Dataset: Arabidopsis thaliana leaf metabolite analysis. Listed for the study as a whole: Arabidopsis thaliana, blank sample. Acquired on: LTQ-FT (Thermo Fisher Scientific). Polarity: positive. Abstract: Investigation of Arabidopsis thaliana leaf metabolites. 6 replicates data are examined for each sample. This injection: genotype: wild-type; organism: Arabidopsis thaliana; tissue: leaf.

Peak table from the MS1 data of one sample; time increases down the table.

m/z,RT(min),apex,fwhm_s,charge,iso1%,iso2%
810.887,28.23,6.9e3,9,-,-,-
682.161,28.25,1.5e4,10,-,-,-
774.245,28.26,1.6e4,11,-,-,-
953.433,28.29,2.1e4,24,-,-,-
1101.728,28.29,1.0e4,8,-,-,-
249.206,28.32,2.1e4,12,-,-,-
609.264,28.32,6.7e3,5,-,-,-
236.184,28.34,2.9e4,13,-,-,-
1139.650,28.35,1.4e4,17,-,-,-
309.004,28.40,1.1e4,33,-,-,-
741.224,28.41,1.7e4,5,-,-,-
378.028,28.43,6.5e3,18,-,-,-
249.206,28.44,1.7e4,14,-,-,-
378.039,28.44,1.5e4,13,-,-,-
811.920,28.46,2.1e4,13,-,-,-
1101.643,28.46,1.2e4,7,-,-,-
309.993,28.46,7.2e3,23,-,-,-
377.041,28.48,1.7e4,49,-,-,-
1146.753,28.48,1.0e4,5,-,-,-
810.385,28.52,1.1e4,14,-,-,-
376.042,28.61,1.4e4,15,-,-,-
540.946,28.61,1.3e4,16,-,-,-
236.184,28.66,2.8e4,20,-,-,-
249.206,28.66,1.8e4,8,-,-,-
607.264,28.67,8.9e3,10,-,-,-
382.030,28.72,6.4e3,4,-,-,-
347.168,28.76,2.9e4,9,-,-,-
342.212,28.80,1.9e4,5,-,-,-
378.029,28.83,7.2e3,11,-,-,-
540.946,28.89,1.3e4,5,-,-,-
760.229,28.90,2.3e4,8,-,-,-
1101.641,28.90,8.4e3,13,-,-,-
975.244,28.93,6.0e3,5,-,-,-
311.001,28.98,1.1e4,11,-,-,-
611.288,29.01,1.2e4,17,-,-,-
236.184,29.04,3.2e4,11,-,-,-
1139.652,29.04,1.3e4,31,-,-,-
236.184,29.12,2.6e4,7,-,-,-
788.223,29.12,1.7e4,4,-,-,-
1140.655,29.12,1.3e4,7,-,-,-
840.343,29.13,2.4e4,7,-,-,-
249.207,29.13,1.1e4,11,-,-,-
235.183,29.15,8.2e3,5,-,-,-
810.890,29.15,8.1e3,5,-,-,-
538.228,29.16,2.7e4,6,-,-,-
271.188,29.19,1.5e4,15,-,-,-
376.031,29.19,8.8e3,8,-,-,-
1125.632,29.22,8.4e3,7,-,-,-
540.946,29.24,1.2e4,7,-,-,-
714.188,29.25,2.3e4,14,-,-,-
379.038,29.30,1.9e4,4,-,-,-
609.290,29.30,1.6e4,15,-,-,-
378.039,29.31,1.5e4,11,-,-,-
473.202,29.33,2.4e4,5,-,-,-
1179.317,29.34,3.9e4,6,-,-,-
545.199,29.36,4.1e4,8,-,-,-
1123.363,29.36,3.2e4,7,1,68,-
1062.455,29.36,2.1e4,5,-,-,-
601.153,29.37,2.6e4,8,-,-,-
309.994,29.43,7.4e3,15,-,-,-
609.264,29.46,9.6e3,38,-,-,-
308.001,29.54,4.6e4,6,-,-,-
512.206,29.56,2.5e4,8,-,-,-
1125.628,29.56,7.6e3,17,-,-,-
235.182,29.59,3.2e4,5,-,-,-
378.039,29.60,1.2e4,14,-,-,-
810.888,29.62,9.6e3,5,-,-,-
540.612,29.65,1.5e4,6,-,-,-
609.181,29.68,1.9e4,5,-,-,-
818.412,29.71,8.7e3,8,-,-,-
540.947,29.72,1.4e4,20,-,-,-
309.004,29.72,1.1e4,33,-,-,-
236.184,29.74,2.5e4,26,-,-,-
249.206,29.74,1.7e4,16,-,-,-
379.038,29.74,1.6e4,12,-,-,-
249.206,29.80,2.0e4,14,-,-,-
1104.704,29.82,9.5e3,4,-,-,-
810.889,29.82,7.4e3,9,-,-,-
1139.653,29.83,1.6e4,22,-,-,-
1101.642,29.83,6.4e3,8,-,-,-
311.995,29.85,2.1e4,23,-,-,-
607.264,29.85,7.9e3,7,-,-,-
799.339,29.86,2.6e4,6,-,-,-
611.288,29.86,7.2e3,7,-,-,-
235.178,29.91,1.7e4,33,-,-,-
271.188,29.91,1.6e4,15,-,-,-
1140.655,29.92,8.9e3,9,-,-,-
953.433,30.01,1.6e4,14,-,-,-
236.184,30.03,2.4e4,10,-,-,-
1146.754,30.06,1.3e4,6,-,-,-
1102.736,30.07,8.6e3,7,-,-,-
378.028,30.09,5.3e3,6,-,-,-
377.041,30.10,1.8e4,21,-,-,-
540.612,30.10,1.7e4,20,-,-,-
341.087,30.15,1.4e4,8,-,-,-
311.001,30.15,1.0e4,29,-,-,-
236.184,30.17,1.9e4,9,-,-,-
552.207,30.17,1.4e4,7,-,-,-
810.388,30.17,7.1e3,6,-,-,-
249.206,30.18,2.1e4,14,-,-,-
1146.754,30.20,9.8e3,6,-,-,-
1101.645,30.21,7.0e3,9,-,-,-
236.184,30.23,2.6e4,15,-,-,-
376.042,30.23,1.7e4,19,-,-,-
307.996,30.23,7.0e3,9,-,-,-
395.191,30.24,2.9e4,10,-,-,-
609.264,30.24,6.9e3,10,-,-,-
235.182,30.27,3.0e4,5,-,-,-
1125.627,30.27,9.8e3,14,-,-,-
311.995,30.29,2.2e4,6,-,-,-
309.004,30.30,1.2e4,5,-,-,-
810.388,30.30,1.0e4,8,-,-,-
953.441,30.32,1.5e4,6,-,-,-
668.218,30.35,2.8e4,8,1,53,-
607.265,30.36,1.1e4,5,-,-,-
374.144,30.39,2.8e4,6,-,-,-
309.004,30.39,1.0e4,8,-,-,-
249.206,30.47,2.0e4,24,-,-,-
271.188,30.47,2.0e4,58,-,-,-
496.106,30.48,2.1e4,9,-,-,-
811.919,30.50,1.9e4,24,-,-,-
558.052,30.50,1.8e4,9,-,-,-
399.122,30.52,3.8e4,10,-,-,-
554.186,30.52,1.2e4,5,-,-,-
1125.721,30.52,9.9e3,5,-,-,-
808.796,30.53,2.7e4,7,-,-,-
953.433,30.53,2.0e4,5,-,-,-
924.624,30.53,1.8e4,6,-,-,-
1078.227,30.55,3.4e4,13,-,-,-
380.032,30.56,3.7e4,47,-,-,-
379.038,30.56,1.5e4,20,-,-,-
923.909,30.58,4.2e4,20,-,-,-
923.765,30.59,4.1e4,7,-,-,-
924.339,30.59,3.0e4,29,-,-,-
1077.726,30.61,3.3e4,18,-,-,-
924.482,30.61,2.7e4,10,-,-,-
1078.395,30.61,2.0e4,7,-,-,-
808.545,30.62,3.9e4,7,-,-,-
1077.893,30.62,3.6e4,8,-,-,-
540.612,30.62,1.3e4,8,-,-,-
236.184,30.67,3.0e4,3,-,-,-
810.386,30.67,1.1e4,6,-,-,-
517.134,30.70,1.8e4,11,-,-,-
1139.654,30.70,9.3e3,6,-,-,-
409.077,30.71,3.7e4,7,-,-,-
1165.501,30.71,2.7e4,5,2,96,-
1319.451,30.73,3.3e4,9,1,80,-
1357.295,30.73,2.6e4,5,-,-,-
810.361,30.73,1.1e4,9,-,-,-
730.150,30.73,9.4e3,7,-,-,-
1439.067,30.73,8.9e3,6,-,-,-
734.163,30.74,3.3e4,11,-,-,-
1166.502,30.74,3.0e4,11,-,-,-
1438.284,30.74,1.6e4,8,-,-,-
806.123,30.74,1.4e4,5,-,-,-
378.039,30.74,1.4e4,35,-,-,-
379.566,30.76,2.4e4,4,-,-,-
924.480,30.76,2.2e4,6,-,-,-
379.038,30.82,1.7e4,15,-,-,-
1120.729,30.85,1.8e4,22,-,-,-
609.292,30.85,1.4e4,4,-,-,-
236.184,30.88,2.7e4,19,-,-,-
760.230,30.89,2.3e4,7,-,-,-
1139.654,30.92,1.7e4,11,-,-,-
728.179,30.95,1.4e4,8,-,-,-
409.077,30.98,3.6e4,11,-,-,-
517.134,30.98,2.3e4,11,-,-,-
1411.303,31.00,2.9e4,5,-,-,-
1150.488,31.00,1.8e4,9,-,-,-
697.193,31.00,1.1e4,7,-,-,-
564.143,31.01,2.1e4,13,-,-,-
473.201,31.01,1.3e4,5,-,-,-
1287.424,31.03,3.3e4,8,-,-,-
249.206,31.03,2.3e4,5,-,-,-
309.995,31.03,1.1e4,9,-,-,-
1379.276,31.04,2.4e4,6,1,89,-
1149.488,31.04,2.2e4,9,2,150,-
702.135,31.04,2.2e4,8,-,-,-
1101.643,31.04,9.1e3,19,-,-,-
371.206,31.08,2.5e4,4,-,-,-
1123.454,31.09,8.7e3,9,-,-,-
552.207,31.18,3.7e4,6,-,-,-
373.128,31.29,2.0e4,7,-,-,-
379.038,31.29,1.7e4,56,-,-,-
1120.729,31.30,1.6e4,28,-,-,-
529.131,31.30,1.5e4,6,-,-,-
376.031,31.30,8.8e3,13,-,-,-
1438.372,31.35,3.9e4,9,1,60,-
249.207,31.35,1.8e4,4,-,-,-
734.162,31.35,1.6e4,10,-,-,-
806.121,31.35,1.3e4,10,-,-,-
525.087,31.36,4.4e4,9,-,-,-
545.129,31.36,2.9e4,8,-,-,-
611.287,31.36,1.5e4,12,-,-,-
1408.393,31.36,1.2e4,5,-,-,-
1319.451,31.38,2.1e4,9,1,62,-
249.206,31.38,1.9e4,11,-,-,-
733.158,31.39,4.5e4,11,-,-,-
609.264,31.39,8.6e3,8,-,-,-
680.153,31.41,1.5e4,10,-,-,-
